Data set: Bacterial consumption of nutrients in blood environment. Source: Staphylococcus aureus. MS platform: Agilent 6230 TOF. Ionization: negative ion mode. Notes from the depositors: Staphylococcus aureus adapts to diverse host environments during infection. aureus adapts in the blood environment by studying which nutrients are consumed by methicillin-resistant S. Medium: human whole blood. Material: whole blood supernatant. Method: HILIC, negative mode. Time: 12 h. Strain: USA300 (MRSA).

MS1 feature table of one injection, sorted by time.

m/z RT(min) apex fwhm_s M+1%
446.893 15.40 6.6e3 13 -
116.927 15.40 5.9e3 20 -
306.929 15.42 7.4e3 7 -
194.958 15.44 2.0e4 17 -
111.864 15.45 1.3e4 16 -
206.963 15.45 6.0e3 11 -
368.895 15.49 8.8e3 69 -
196.953 15.50 9.1e3 11 -
656.878 15.50 7.9e3 17 -
296.939 15.52 9.8e3 8 33
340.922 15.52 7.2e3 11 -
168.981 15.52 6.6e3 11 -
416.897 15.54 6.5e3 47 -
193.939 15.54 6.3e3 20 -
362.900 15.55 7.8e3 9 -
294.947 15.55 7.5e3 56 -
550.847 15.55 6.2e3 46 -
400.901 15.57 6.5e3 42 -
410.900 15.58 1.1e4 16 -
262.923 15.58 7.9e3 26 -
284.933 15.58 7.4e3 6 -
160.974 15.60 9.1e3 99 -
656.871 15.60 8.1e3 13 -
508.864 15.60 8.0e3 29 -
258.923 15.60 7.6e3 52 -
137.003 15.60 7.2e3 12 -
486.868 15.60 6.1e3 8 -
175.964 15.62 9.2e3 119 -
231.955 15.62 8.8e3 56 -
196.955 15.62 8.4e3 5 -
398.895 15.62 7.0e3 28 -
442.890 15.62 6.4e3 10 -
456.861 15.62 6.1e3 19 -
570.834 15.62 5.8e3 9 -
306.928 15.63 1.0e4 261 -
346.902 15.63 7.9e3 46 -
398.901 15.63 7.4e3 38 -
318.918 15.63 5.9e3 15 -
500.848 15.63 5.8e3 33 -
356.915 15.65 1.2e4 211 -
460.872 15.65 7.2e3 27 -
502.851 15.65 6.8e3 29 -
294.891 15.67 8.5e3 60 -
362.933 15.67 7.9e3 7 -
190.931 15.67 7.5e3 35 -
438.873 15.67 6.1e3 42 -
432.869 15.67 5.9e3 48 -
516.828 15.67 5.8e3 60 -
90.136 15.68 1.4e4 5 -
290.936 15.68 9.0e3 6 -
476.854 15.68 8.0e3 52 -
222.949 15.68 7.1e3 12 -
340.917 15.68 6.5e3 13 -
388.884 15.70 9.3e3 70 -
250.959 15.70 8.1e3 11 -
528.848 15.70 6.2e3 20 -
434.869 15.72 7.0e3 41 -
240.933 15.72 6.9e3 8 -
560.819 15.72 5.9e3 46 -
414.883 15.75 1.1e4 264 -
234.915 15.77 7.4e3 47 -
424.884 15.77 6.1e3 7 -
362.931 15.78 8.2e3 26 -
338.903 15.78 7.1e3 75 -
206.960 15.78 6.9e3 20 -
394.908 15.80 1.0e4 8 -
312.911 15.80 6.5e3 13 -
400.895 15.80 6.1e3 21 -
1037.999 15.82 8.7e3 64 -
262.927 15.82 8.1e3 15 -
234.919 15.83 6.9e3 27 -
209.971 15.85 2.0e4 173 -
456.863 15.85 7.2e3 15 -
407.901 15.85 6.2e3 54 -
116.927 15.87 5.8e3 38 -
656.881 15.88 8.0e3 17 -
482.862 15.88 6.2e3 20 -
211.963 15.90 9.1e3 23 -
472.878 15.90 6.2e3 11 -
534.833 15.90 5.9e3 34 -
322.921 15.93 7.7e3 25 -
90.137 15.95 1.5e4 13 -
250.961 15.95 1.1e4 34 -
374.905 15.97 8.9e3 38 -
388.883 15.97 8.7e3 9 -
308.925 15.97 7.4e3 14 -
240.935 15.98 8.9e3 7 -
428.894 15.98 8.6e3 17 -
464.847 15.98 6.3e3 32 -
318.926 15.98 6.1e3 25 -
222.948 15.98 6.0e3 16 -
352.918 16.05 6.8e3 10 -
190.932 16.05 6.7e3 13 -
400.902 16.07 6.0e3 12 -
209.960 16.08 1.7e4 9 -
326.909 16.08 8.0e3 103 -
206.963 16.08 6.1e3 10 -
522.832 16.10 6.7e3 52 -
358.907 16.10 6.1e3 14 -
211.960 16.12 9.8e3 18 -
